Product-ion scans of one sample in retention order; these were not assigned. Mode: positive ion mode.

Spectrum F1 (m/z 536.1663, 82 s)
'149.0455': 31
'167.0558': 21
'221.0852': 10
'223.0640': 10
'226.8782': 6
'237.8270': 5
'239.0942': 7
'276.0929': 6
'281.0518': 37
'299.0623': 100
'324.0439': 6
'344.9768': 10
'359.0284': 17
'415.0363': 37
'457.5136': 7
'491.7005': 7
'496.4243': 6

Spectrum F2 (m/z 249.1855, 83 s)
'135.1383': 4
'160.1731': 13
'161.0826': 59
'176.1717': 100
'193.1289': 8
'231.2377': 11

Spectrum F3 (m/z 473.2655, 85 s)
'164.9589': 29
'237.9959': 29
'277.9930': 29
'292.0768': 53
'343.0787': 39
'349.0223': 49
'357.3795': 35
'378.0834': 42
'387.9875': 61
'391.0566': 38
'392.1042': 35
'413.0197': 57
'415.1029': 93
'420.2093': 52
'436.8680': 100
'447.1918': 30
'455.3663': 47
'456.4051': 46

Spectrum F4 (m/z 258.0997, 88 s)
'100.0238': 2
'139.1049': 1
'140.0020': 2
'228.9818': 1
'258.0970': 100

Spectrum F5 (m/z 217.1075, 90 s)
'111.1421': 8
'155.1356': 69
'171.0719': 7
'173.1787': 100
'199.2358': 57

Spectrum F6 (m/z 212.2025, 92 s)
'86.1103': 78
'86.8881': 16
'100.1054': 17
'102.1307': 26
'114.0950': 5
'122.1365': 27
'123.0271': 11
'136.1297': 46
'166.2083': 12
'168.1953': 11
'176.0837': 15
'179.2048': 34
'194.1977': 100

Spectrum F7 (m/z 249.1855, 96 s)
'105.0886': 4
'133.0983': 7
'160.1251': 15
'161.1797': 73
'176.0574': 100
'193.1871': 15
'208.0114': 4
'231.2745': 11

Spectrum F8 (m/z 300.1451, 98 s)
'103.1251': 5
'114.0386': 16
'123.0940': 51
'137.0899': 7
'159.0873': 9
'168.1188': 3
'170.1277': 4
'220.0723': 26
'221.1920': 22
'227.2606': 23
'240.1939': 31
'242.1533': 25
'259.0182': 11
'267.0313': 12
'271.3412': 21
'281.0764': 26
'282.2433': 16
'283.2234': 100

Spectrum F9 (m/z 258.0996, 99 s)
'100.0215': 1
'105.9025': 1
'121.9423': 1
'146.1683': 1
'146.9316': 1
'258.0967': 100

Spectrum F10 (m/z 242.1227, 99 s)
'80.9514': 8
'156.1765': 10
'168.9020': 11
'198.0608': 12
'201.0893': 16
'205.1627': 6
'210.2603': 9
'225.2646': 100

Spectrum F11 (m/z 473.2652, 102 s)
'123.1350': 22
'178.0009': 14
'211.1532': 21
'267.0250': 20
'269.1805': 31
'277.9703': 61
'330.9258': 14
'365.2203': 18
'369.2894': 23
'372.3670': 21
'385.7086': 68
'388.2672': 22
'389.0066': 25
'391.1272': 100
'413.0286': 32
'414.9760': 47
'430.0446': 23
'455.2550': 36

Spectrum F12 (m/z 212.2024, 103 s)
'97.0784': 6
'98.1017': 10
'110.0313': 10
'113.0433': 15
'115.1062': 8
'124.0615': 10
'126.1095': 9
'127.1282': 6
'136.1510': 100
'141.1266': 33
'166.1502': 21
'178.1488': 4
'193.1252': 13
'195.2440': 42

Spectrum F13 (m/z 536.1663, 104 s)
'91.0568': 6
'149.0452': 36
'167.0562': 21
'223.0666': 10
'239.0978': 10
'281.0528': 25
'282.1801': 6
'299.0620': 100
'304.9291': 6
'344.9776': 20
'347.9393': 6
'359.0283': 15
'373.0429': 7
'415.0383': 46
'428.0722': 7
'434.1684': 7
'457.7703': 7
'475.3440': 6

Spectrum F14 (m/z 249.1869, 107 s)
'100.9932': 6
'104.9922': 12
'116.9780': 5
'118.0776': 32
'126.8533': 6
'133.1022': 5
'160.1245': 11
'161.0962': 100
'176.1189': 25
'214.7693': 5
'222.7626': 5
'229.8320': 5

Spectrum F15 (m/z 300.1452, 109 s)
'109.0465': 16
'179.2038': 3
'201.2251': 10
'207.0949': 5
'211.1331': 9
'225.2410': 16
'229.1644': 11
'239.8767': 15
'242.8224': 6
'265.1824': 22
'265.7825': 24
'281.2838': 7
'282.3043': 100
'283.2474': 100

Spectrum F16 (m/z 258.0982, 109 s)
'94.0779': 1
'133.0209': 1
'162.1049': 1
'171.9737': 1
'197.8625': 1
'213.9333': 1
'218.2501': 1
'248.7720': 1
'258.0968': 100

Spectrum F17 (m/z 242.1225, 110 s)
'80.9582': 8
'113.0940': 5
'141.9373': 5
'166.1437': 6
'196.2352': 4
'199.0071': 4
'200.2258': 20
'207.2243': 29
'212.2688': 6
'225.1294': 100
'227.7638': 14

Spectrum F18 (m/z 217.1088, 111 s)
'89.0573': 3
'111.0998': 14
'129.0952': 17
'155.0953': 46
'158.1357': 10
'173.1550': 100
'199.1150': 69

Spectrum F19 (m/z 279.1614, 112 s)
'92.9631': 46
'93.0152': 44
'94.9067': 47
'98.9217': 46
'138.1504': 43
'149.0242': 78
'166.1762': 47
'180.2158': 55
'197.1854': 46
'207.1452': 44
'209.8724': 46
'213.9593': 44
'220.9724': 94
'229.9260': 100
'246.2882': 57
'250.7625': 48
'256.9791': 93
'279.1586': 58

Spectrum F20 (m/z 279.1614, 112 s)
'117.1214': 4
'148.9853': 87
'151.1265': 8
'153.1342': 7
'168.9921': 8
'187.1199': 5
'196.9893': 6
'201.0824': 8
'202.7927': 7
'205.1272': 100
'211.0628': 7
'219.2235': 31
'220.9611': 10
'223.1195': 8
'235.2923': 7
'249.2500': 9
'251.1574': 4
'261.2754': 56

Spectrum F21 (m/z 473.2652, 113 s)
'123.0271': 12
'247.2609': 31
'285.3289': 85
'340.8139': 13
'353.3050': 24
'357.2782': 79
'385.3812': 44
'388.9051': 52
'391.1504': 100
'397.1286': 16
'404.8460': 17
'409.2367': 27
'413.3893': 18
'417.2781': 24
'425.3452': 23
'429.8110': 58
'437.6595': 24
'455.3314': 36

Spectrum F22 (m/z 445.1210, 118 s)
'325.2794': 4
'341.1149': 10
'363.0423': 16
'385.3059': 7
'387.0241': 8
'428.3063': 16
'429.0838': 100
'429.8851': 3

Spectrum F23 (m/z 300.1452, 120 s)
'88.0748': 4
'122.9984': 7
'143.1767': 10
'148.9713': 11
'180.0941': 8
'184.1254': 4
'187.0199': 19
'193.2050': 4
'212.1688': 7
'237.1053': 8
'239.1591': 7
'246.1449': 19
'256.3134': 7
'258.1496': 27
'266.1623': 6
'281.2472': 12
'282.3261': 100
'283.2718': 51

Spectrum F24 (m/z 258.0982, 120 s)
'100.0188': 1
'108.8793': 1
'122.9262': 1
'129.9720': 1
'134.8970': 1
'161.8160': 1
'166.9773': 1
'238.1045': 1
'258.0968': 100

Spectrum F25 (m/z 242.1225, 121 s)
'58.9810': 5
'182.0566': 31
'183.1998': 23
'198.9779': 9
'200.9803': 21
'206.2542': 18
'224.2127': 96
'225.2252': 100

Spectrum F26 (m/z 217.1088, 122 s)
'111.1155': 15
'115.0961': 5
'147.1012': 6
'155.0597': 100
'158.1525': 5
'159.0177': 5
'173.1301': 96
'176.0230': 5
'199.1547': 66

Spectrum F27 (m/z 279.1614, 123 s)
'135.9193': 26
'149.0228': 32
'156.0613': 27
'212.9363': 31
'220.9710': 72
'229.9237': 100

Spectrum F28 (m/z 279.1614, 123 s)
'82.9826': 8
'97.1034': 9
'133.0304': 4
'149.0375': 33
'155.0970': 4
'167.1113': 13
'179.1799': 3
'181.0524': 5
'191.1814': 4
'196.9634': 7
'203.9706': 10
'205.0293': 100
'221.0967': 6
'233.1629': 4
'235.1379': 5
'243.1500': 11
'260.1259': 7
'261.3140': 18

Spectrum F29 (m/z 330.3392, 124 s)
'94.9417': 1
'97.0987': 1
'98.9842': 2
'100.0232': 1
'104.9922': 2
'128.9539': 1
'132.0267': 1
'145.1038': 3
'151.0440': 1
'155.0216': 1
'176.9821': 1
'186.0580': 6
'235.8988': 1
'254.1940': 1
'291.2404': 1
'293.2688': 1
'330.3369': 100

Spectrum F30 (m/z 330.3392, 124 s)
'175.1320': 7
'182.2023': 6
'197.1892': 10
'210.2141': 13
'238.1245': 13
'243.7485': 9
'245.0275': 16
'246.0846': 8
'251.1075': 8
'252.1416': 11
'253.1398': 32
'254.0839': 23
'272.2797': 23
'273.0158': 6
'286.1914': 21
'288.3122': 16
'312.1944': 100
'317.7664': 14

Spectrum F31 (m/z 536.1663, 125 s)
'95.8897': 5
'149.0449': 35
'167.0562': 16
'182.1326': 9
'223.0646': 8
'225.0721': 5
'263.8480': 5
'281.0512': 31
'299.0616': 100
'344.9793': 13
'359.0311': 15
'361.8038': 6
'408.1524': 5
'415.0373': 38
'420.7753': 6
'445.0609': 6
'461.2057': 5
'506.6889': 6

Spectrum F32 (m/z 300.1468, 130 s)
'129.0796': 6
'131.1517': 6
'158.0741': 9
'168.0624': 8
'169.0196': 12
'182.0421': 6
'227.0146': 7
'232.2414': 11
'240.2633': 6
'241.0773': 6
'243.1504': 9
'257.2942': 11
'264.1182': 8
'268.3166': 17
'269.1912': 22
'282.2788': 57
'283.3167': 100

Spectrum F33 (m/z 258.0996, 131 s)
'91.0235': 1
'117.9941': 1
'162.1709': 1
'167.0586': 1
'184.0424': 1
'252.1672': 1
'258.0966': 100

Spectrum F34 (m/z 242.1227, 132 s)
'79.0446': 7
'108.1087': 11
'142.1479': 28
'157.0890': 19
'161.1708': 17
'183.2177': 12
'196.0428': 15
'207.1574': 9
'210.1684': 9
'224.2150': 34
'225.1801': 100
'227.2231': 11

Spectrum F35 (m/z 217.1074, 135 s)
'115.1102': 3
'129.0179': 6
'155.0925': 68
'157.0305': 7
'171.1987': 4
'172.1109': 6
'173.1094': 67
'175.1106': 4
'181.0284': 6
'199.1373': 100
'200.1633': 15

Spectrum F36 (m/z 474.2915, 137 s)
'258.7781': 8
'273.8503': 5
'295.7632': 5
'312.2306': 3
'316.9156': 3
'325.1114': 4
'382.8182': 4
'404.4011': 4
'405.7886': 4
'414.9722': 4
'416.1985': 7
'421.4790': 3
'442.8612': 11
'443.7856': 4
'456.2791': 21
'457.3810': 45
'462.7444': 5
'465.7557': 100

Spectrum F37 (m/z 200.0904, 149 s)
'88.0852': 13
'89.0932': 35
'98.0261': 29
'116.1327': 18
'140.1139': 35
'154.1182': 39
'159.0411': 97
'168.1260': 100
'171.2072': 22
'182.1874': 98

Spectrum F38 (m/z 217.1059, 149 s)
'111.1399': 3
'128.1664': 27
'145.1489': 7
'155.1244': 24
'156.1467': 3
'161.2019': 9
'173.0706': 100
'199.0970': 100
'200.1435': 3
'202.0287': 6

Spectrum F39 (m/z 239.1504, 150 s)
'89.0358': 50
'133.0279': 100
'135.1296': 4
'151.1559': 20
'177.1981': 33
'195.1640': 9
'221.1595': 12

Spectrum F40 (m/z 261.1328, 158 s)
'109.0836': 4
'123.0448': 4
'149.0341': 6
'155.0529': 20
'161.1978': 4
'193.1640': 5
'194.9566': 5
'199.1704': 5
'217.2344': 17
'220.0279': 7
'229.1301': 27
'230.0945': 5
'231.0931': 24
'233.2304': 4
'243.1747': 100
'244.2948': 5

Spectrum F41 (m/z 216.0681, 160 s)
'84.0684': 93
'85.1170': 9
'90.0768': 14
'127.0908': 9
'128.1356': 62
'130.1066': 35
'141.1834': 87
'145.0612': 31
'155.1179': 5
'158.0808': 8
'159.2001': 94
'169.1745': 15
'174.9816': 5
'181.2234': 25
'184.1675': 44
'187.0983': 13
'198.1779': 91
'199.0772': 100

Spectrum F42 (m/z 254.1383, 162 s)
'98.0430': 23
'122.0257': 29
'128.0408': 18
'133.0569': 20
'147.1520': 7
'148.1673': 23
'158.1982': 9
'170.0904': 16
'172.9949': 13
'179.2208': 21
'184.1079': 32
'187.0133': 100
'194.1427': 28
'196.1015': 14
'209.1707': 39
'222.0791': 20
'226.8738': 19
'239.2670': 14

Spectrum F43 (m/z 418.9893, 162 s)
'90.9769': 5
'104.9923': 67
'128.9540': 5
'172.9797': 21
'186.9954': 100
'254.9829': 10
'268.9995': 10

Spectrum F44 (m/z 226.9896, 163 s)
'62.9822': 16
'81.0178': 4
'86.0702': 3
'111.0543': 6
'113.1333': 4
'144.9211': 100
'157.1239': 5
'158.9916': 12
'166.2061': 5
'167.1084': 11
'169.2071': 6
'170.1389': 3
'194.1836': 6
'195.1800': 8
'197.2483': 12
'208.2006': 6
'209.2444': 40
'210.2477': 3

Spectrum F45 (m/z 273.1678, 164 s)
'90.0176': 5
'131.1632': 3
'135.0069': 13
'149.1581': 4
'157.1338': 5
'184.1020': 14
'185.0507': 25
'193.1559': 6
'205.0999': 6
'211.2149': 10
'225.1384': 3
'227.1776': 4
'228.8726': 4
'237.0774': 18
'241.1583': 38
'246.1058': 5
'255.2043': 100
'256.2910': 10

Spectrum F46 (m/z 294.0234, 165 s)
'96.0047': 2
'100.0226': 3
'110.9338': 2
'111.0416': 23
'128.9534': 25
'129.0524': 5
'129.9571': 4
'159.0086': 27
'205.9705': 63
'265.1504': 2
'274.9653': 2
'281.8242': 2
'284.9285': 2
'294.0230': 100

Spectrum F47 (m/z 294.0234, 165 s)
'111.0795': 44
'128.0783': 12
'128.9995': 25
'129.9800': 14
'159.1010': 10
'195.1625': 15
'205.9850': 100
'221.1988': 83
'224.1821': 12
'237.2000': 10
'238.1230': 14
'249.2653': 12
'250.2749': 21
'259.1986': 9
'262.3082': 97
'275.2848': 72
'276.3096': 96
'277.2299': 59

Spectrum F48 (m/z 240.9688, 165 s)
'88.9992': 5
'105.1127': 3
'116.0697': 7
'126.1339': 6
'145.1252': 8
'152.0884': 6
'153.1526': 6
'159.1228': 17
'167.2044': 3
'172.0685': 6
'173.0186': 100
'178.1375': 9
'195.1682': 13
'197.2440': 6
'205.2633': 14
'209.1134': 17
'210.1682': 4

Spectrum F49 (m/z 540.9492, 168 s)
'377.0251': 15
'391.0555': 31
'405.1543': 21
'432.8294': 14
'459.0475': 43
'472.9866': 21
'480.4946': 24
'481.5464': 22
'483.1436': 20
'486.8426': 11
'496.2093': 12
'497.1467': 67
'504.4532': 14
'505.3177': 11
'508.4202': 17
'509.4053': 19
'522.7216': 50
'523.4131': 100

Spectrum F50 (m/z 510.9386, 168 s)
'197.2161': 15
'293.2274': 13
'347.0435': 27
'360.4066': 11
'361.1313': 66
'375.0281': 41
'415.0243': 12
'420.9645': 11
'423.2179': 21
'429.0820': 100
'439.1769': 11
'442.9492': 74
'449.4831': 15
'450.4682': 25
'453.4056': 19
'475.2559': 22
'493.3963': 74
'494.5429': 29

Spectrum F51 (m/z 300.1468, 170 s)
'100.0248': 1
'124.1154': 1
'124.1446': 1
'153.1021': 1
'155.1175': 2
'198.1604': 3
'223.0560': 1
'255.1127': 2
'283.1092': 1
'300.1453': 100

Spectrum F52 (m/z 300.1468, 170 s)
'136.1209': 7
'159.2078': 4
'168.1667': 6
'171.1445': 6
'181.1674': 4
'193.1551': 8
'198.2184': 42
'210.1350': 4
'236.2619': 6
'254.1817': 4
'256.0656': 6
'263.2968': 6
'264.2924': 15
'268.2325': 10
'281.3316': 13
'282.2946': 30
'283.2254': 100
'284.3379': 5

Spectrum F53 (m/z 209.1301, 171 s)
'103.0520': 4
'108.0899': 10
'113.0479': 4
'116.1241': 7
'121.1334': 3
'134.0347': 100
'149.0891': 6
'151.1964': 8
'163.1738': 8
'167.1148': 7
'177.1685': 57
'181.1321': 5
'191.1763': 22

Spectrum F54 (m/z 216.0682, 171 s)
'131.9091': 2
'146.8370': 2
'159.9410': 2
'186.1311': 2
'202.1667': 2
'216.0666': 100

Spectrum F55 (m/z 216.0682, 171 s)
'98.9896': 9
'111.0964': 21
'120.0898': 14
'126.0797': 4
'147.0683': 8
'156.9424': 5
'158.1807': 20
'159.1727': 11
'160.1720': 6
'170.1775': 12
'198.1997': 100
'199.2363': 30
'207.2625': 20

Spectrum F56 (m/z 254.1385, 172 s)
'127.1061': 23
'129.1249': 14
'138.1090': 7
'149.1702': 34
'152.0915': 17
'163.1729': 25
'165.0622': 24
'166.1890': 17
'168.2021': 12
'175.1146': 12
'176.1412': 30
'187.0866': 17
'194.1117': 21
'195.1802': 11
'226.2491': 52
'235.1562': 89
'236.2324': 100
'237.2664': 32

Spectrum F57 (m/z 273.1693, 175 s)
'117.0291': 6
'125.0199': 8
'139.1458': 11
'141.0860': 9
'145.0988': 6
'153.1097': 6
'171.2165': 11
'175.1089': 27
'185.1331': 9
'213.2654': 24
'215.0302': 35
'217.2520': 9
'228.1869': 13
'232.1686': 21
'237.2302': 8
'241.2998': 8
'253.8056': 13
'255.2335': 100

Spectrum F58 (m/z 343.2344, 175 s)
'199.1379': 17
'201.1268': 100
'282.2451': 23
'325.1859': 5

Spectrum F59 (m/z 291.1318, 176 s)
'108.0953': 4
'125.0139': 14
'163.0806': 7
'178.9342': 6
'223.2409': 6
'231.1217': 8
'233.1635': 13
'246.2628': 10
'247.1527': 18
'249.1753': 14
'255.2743': 11
'257.2353': 6
'258.0907': 8
'259.2508': 34
'260.2380': 5
'263.1855': 6
'273.3022': 100
'274.1072': 13

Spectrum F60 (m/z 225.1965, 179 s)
'83.0569': 12
'91.0191': 4
'95.0799': 27
'143.1077': 5
'147.1555': 3
'154.1596': 21
'155.0965': 17
'165.1486': 30
'169.1581': 11
'171.1998': 4
'181.9376': 6
'183.2017': 11
'184.1751': 7
'189.1739': 62
'193.1949': 8
'196.2530': 8
'197.1478': 41
'207.2291': 100

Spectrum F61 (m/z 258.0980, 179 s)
'113.0160': 1
'196.0060': 3
'212.0778': 1
'242.8150': 1
'258.0971': 100

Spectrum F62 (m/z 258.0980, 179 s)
'102.9283': 4
'128.1665': 6
'142.1783': 4
'170.2077': 39
'183.0341': 5
'196.0279': 29
'201.1678': 4
'202.1774': 5
'217.1127': 6
'222.2833': 18
'229.1841': 27
'230.1407': 18
'231.2573': 8
'240.2797': 100
'241.2168': 44

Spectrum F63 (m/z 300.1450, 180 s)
'254.2122': 5
'255.2173': 1
'300.1451': 100

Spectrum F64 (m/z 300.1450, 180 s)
'105.0308': 4
'113.0551': 5
'119.0700': 3
'126.1367': 5
'164.0470': 5
'169.0457': 8
'199.1812': 9
'207.1822': 9
'209.2019': 3
'235.2337': 5
'243.1754': 4
'254.2752': 99
'264.3127': 20
'268.2733': 5
'273.3057': 8
'281.2852': 26
'282.2790': 71
'283.2389': 100

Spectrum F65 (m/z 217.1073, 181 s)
'111.0373': 8
'123.1339': 6
'129.0820': 12
'131.1659': 4
'143.1659': 6
'155.1161': 83
'158.0263': 5
'173.1275': 84
'181.2025': 4
'199.1595': 100

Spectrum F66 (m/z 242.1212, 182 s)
'116.1554': 19
'117.1469': 21
'119.9998': 12
'134.0807': 21
'140.1614': 15
'142.0727': 9
'152.1401': 7
'154.1072': 13
'170.1411': 7
'179.2120': 10
'182.0615': 14
'192.1034': 15
'205.9388': 12
'207.1509': 56
'211.2360': 6
'214.2524': 28
'224.2131': 100
'225.1895': 84

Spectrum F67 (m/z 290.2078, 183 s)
'95.1153': 28
'99.1242': 27
'100.8872': 24
'105.0655': 35
'267.9879': 44
'279.1860': 29
'290.2118': 100

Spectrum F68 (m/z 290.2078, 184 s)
'134.1326': 10
'159.0686': 10
'169.0966': 41
'176.2009': 40
'202.1800': 50
'206.0096': 23
'206.9768': 6
'214.0984': 22
'228.2895': 25
'230.2351': 34
'231.2863': 45
'233.2454': 15
'244.2309': 27
'247.2393': 13
'248.7957': 20
'254.2622': 22
'271.0941': 42
'273.2630': 100

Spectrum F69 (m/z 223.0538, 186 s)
'104.9067': 19
'145.0536': 23
'180.1747': 86
'208.9828': 19
'215.9592': 26
'223.0510': 100

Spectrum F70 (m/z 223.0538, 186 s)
'57.0620': 5
'72.0571': 100
'121.1640': 8
'127.0200': 13
'137.1242': 5
'147.1214': 9
'151.1426': 12
'153.0716': 36
'155.0539': 12
'163.1553': 25
'165.2092': 14
'167.1656': 9
'168.0507': 9
'175.2022': 12
'177.0963': 90
'178.8672': 7
'180.1519': 15
'207.0450': 29

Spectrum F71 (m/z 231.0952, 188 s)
'121.1495': 75
'144.1711': 100
'156.1710': 49
'158.0608': 56
'159.1082': 43
'165.0479': 24
'175.1839': 46
'189.1662': 21
'189.9388': 14
'197.2457': 59
'199.2309': 62
'203.1563': 78
'214.2498': 49

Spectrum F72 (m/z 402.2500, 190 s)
'124.1183': 8
'232.0023': 20
'237.1671': 15
'273.0430': 14
'301.3488': 9
'320.1252': 15
'323.2648': 9
'335.1675': 16
'340.3100': 16
'341.4020': 24
'344.1616': 25
'354.3594': 14
'355.3282': 20
'356.4203': 33
'357.3159': 13
'384.2565': 100
'385.2735': 96
'393.4501': 44

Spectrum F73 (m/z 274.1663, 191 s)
'60.0157': 7
'126.1141': 9
'149.1329': 14
'171.2079': 3
'172.1970': 100
'183.1378': 13
'195.1689': 12
'196.1423': 37
'200.9726': 7
'232.2529': 4
'238.2418': 9
'239.0731': 4
'242.3031': 10
'256.2961': 31
'257.1856': 37
'259.1025': 9

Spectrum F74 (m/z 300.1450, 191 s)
'111.1199': 12
'130.1017': 10
'145.1756': 9
'155.1450': 15
'166.1068': 11
'173.1644': 8
'198.2010': 12
'223.1719': 12
'240.1677': 12
'250.2630': 17
'255.2957': 64
'258.1588': 18
'264.3211': 20
'269.3155': 32
'281.2613': 72
'282.2489': 95
'283.2281': 100
'284.2554': 17

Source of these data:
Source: Homo sapiens
Instrument: LTQ Orbitrap Velos
Study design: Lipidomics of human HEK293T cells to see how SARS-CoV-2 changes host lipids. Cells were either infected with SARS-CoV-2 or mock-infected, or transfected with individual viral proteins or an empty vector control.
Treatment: viral protein NSP8 plasmid
Material: cells
Strain: HEK293T
Time: 48 h
Data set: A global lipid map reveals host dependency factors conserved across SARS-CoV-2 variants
